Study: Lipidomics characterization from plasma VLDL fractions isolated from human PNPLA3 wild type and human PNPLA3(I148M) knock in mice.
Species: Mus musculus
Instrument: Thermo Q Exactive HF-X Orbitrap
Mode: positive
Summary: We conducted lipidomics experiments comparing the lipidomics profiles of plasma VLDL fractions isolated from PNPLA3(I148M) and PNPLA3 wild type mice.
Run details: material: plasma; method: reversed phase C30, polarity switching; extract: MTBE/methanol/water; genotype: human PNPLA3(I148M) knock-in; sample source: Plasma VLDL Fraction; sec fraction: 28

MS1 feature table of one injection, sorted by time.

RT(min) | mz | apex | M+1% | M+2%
12.82 | 802.6059 | 6.6e5 | - | -
12.82 | 822.5418 | 3.9e5 | - | -
12.87 | 848.5390 | 5.5e5 | 53 | -
12.87 | 1172.8421 | 4.5e5 | 87 | -
12.88 | 1161.8500 | 8.0e5 | 76 | -
12.88 | 797.5277 | 5.6e5 | - | -
12.88 | 758.9413 | 4.7e5 | - | -
12.88 | 854.5760 | 4.0e5 | - | -
12.90 | 702.6528 | 7.6e5 | - | -
12.90 | 793.5584 | 5.9e5 | 112 | -
12.90 | 644.4952 | 4.5e5 | - | -
12.90 | 791.0528 | 3.4e5 | - | -
12.90 | 577.5192 | 2.5e5 | - | -
12.91 | 805.5568 | 5.7e5 | - | -
12.91 | 703.5754 | 4.6e5 | - | -
12.91 | 795.5743 | 3.9e5 | - | -
12.91 | 243.1091 | 2.8e5 | - | -
12.93 | 667.6143 | 4.0e5 | - | -
12.93 | 666.4626 | 3.0e5 | - | -
12.93 | 700.6403 | 2.6e5 | - | -
12.94 | 259.1401 | 2.7e5 | - | -
12.94 | 283.0802 | 2.6e5 | - | -
12.94 | 688.5201 | 2.5e5 | - | -
12.94 | 248.1352 | 2.4e5 | - | -
12.96 | 666.6598 | 8.4e5 | - | -
12.96 | 279.2543 | 3.6e5 | - | -
12.96 | 788.5206 | 3.3e5 | - | -
12.96 | 839.5978 | 2.8e5 | - | -
12.96 | 300.2018 | 2.7e5 | - | -
12.97 | 817.5953 | 6.5e5 | - | -
12.97 | 628.4990 | 3.6e5 | - | -
12.97 | 831.5713 | 3.4e5 | - | -
12.97 | 761.6884 | 3.3e5 | - | -
12.97 | 439.3827 | 3.2e5 | - | -
12.97 | 353.1546 | 3.0e5 | - | -
12.97 | 333.3000 | 2.2e5 | - | -
12.97 | 254.0941 | 1.8e5 | - | -
12.99 | 684.6120 | 3.3e5 | - | -
12.99 | 395.3530 | 3.0e5 | - | -
12.99 | 288.2533 | 2.8e5 | - | -
12.99 | 251.1116 | 2.6e5 | - | -
12.99 | 756.5545 | 2.6e5 | - | -
12.99 | 213.1597 | 2.5e5 | - | -
12.99 | 703.5405 | 2.4e5 | - | -
12.99 | 317.1570 | 2.1e5 | - | -
12.99 | 704.5799 | 2.0e5 | - | -
12.99 | 399.3082 | 2.0e5 | - | -
12.99 | 212.1493 | 1.9e5 | - | -
12.99 | 423.3450 | 1.9e5 | - | -
13.00 | 701.4107 | 3.8e5 | - | -
13.00 | 736.5076 | 3.7e5 | 38 | -
13.00 | 708.5128 | 3.7e5 | 54 | -
13.00 | 745.6946 | 3.6e5 | - | -
13.00 | 493.4733 | 3.6e5 | 44 | -
13.00 | 880.5912 | 3.3e5 | - | -
13.00 | 408.3680 | 3.0e5 | - | -
13.00 | 256.1756 | 2.9e5 | - | -
13.00 | 859.7611 | 2.7e5 | - | -
13.00 | 413.2663 | 2.6e5 | - | -
13.00 | 267.1815 | 2.6e5 | - | -
13.00 | 240.1148 | 2.5e5 | - | -
13.00 | 781.6216 | 2.1e5 | - | -
13.00 | 237.0959 | 2.1e5 | - | -
13.02 | 837.5908 | 1.2e6 | 57 | -
13.02 | 816.5913 | 1.2e6 | - | -
13.02 | 726.4634 | 1.1e6 | 49 | -
13.02 | 733.5072 | 6.2e5 | 49 | -
13.02 | 679.5760 | 5.3e5 | 45 | -
13.02 | 273.1671 | 4.3e5 | - | -
13.02 | 801.4954 | 4.2e5 | 53 | -
13.02 | 367.3247 | 3.6e5 | - | -
13.02 | 377.3262 | 3.5e5 | - | -
13.02 | 223.0701 | 3.3e5 | - | -
13.02 | 299.1100 | 3.1e5 | - | -
13.02 | 776.5508 | 2.9e5 | - | -
13.02 | 281.1972 | 2.6e5 | - | -
13.02 | 406.3295 | 2.5e5 | - | -
13.02 | 241.2023 | 2.5e5 | - | -
13.02 | 350.2666 | 2.3e5 | - | -
13.02 | 285.1670 | 2.3e5 | - | -
13.02 | 336.3107 | 2.2e5 | - | -
13.02 | 765.5323 | 2.1e5 | - | -
13.02 | 721.6212 | 2.0e5 | - | -
13.02 | 359.1674 | 1.8e5 | - | -
13.02 | 224.1758 | 1.8e5 | - | -
13.03 | 704.6350 | 1.1e6 | - | -
13.03 | 271.1515 | 1.0e6 | - | -
13.03 | 729.6618 | 9.1e5 | 47 | -
13.03 | 846.6010 | 8.7e5 | 58 | -
13.03 | 327.2504 | 7.8e5 | - | -
13.03 | 239.1866 | 6.1e5 | - | -
13.03 | 225.1347 | 5.9e5 | - | -
13.03 | 408.3087 | 5.4e5 | 25 | -
13.03 | 759.6758 | 4.7e5 | - | -
13.03 | 842.5670 | 4.1e5 | 60 | -
13.03 | 365.1360 | 3.4e5 | - | -
13.03 | 739.5736 | 3.2e5 | 48 | -
13.03 | 722.5291 | 3.1e5 | - | -
13.03 | 285.1308 | 3.1e5 | - | -
13.03 | 293.2333 | 3.0e5 | - | -
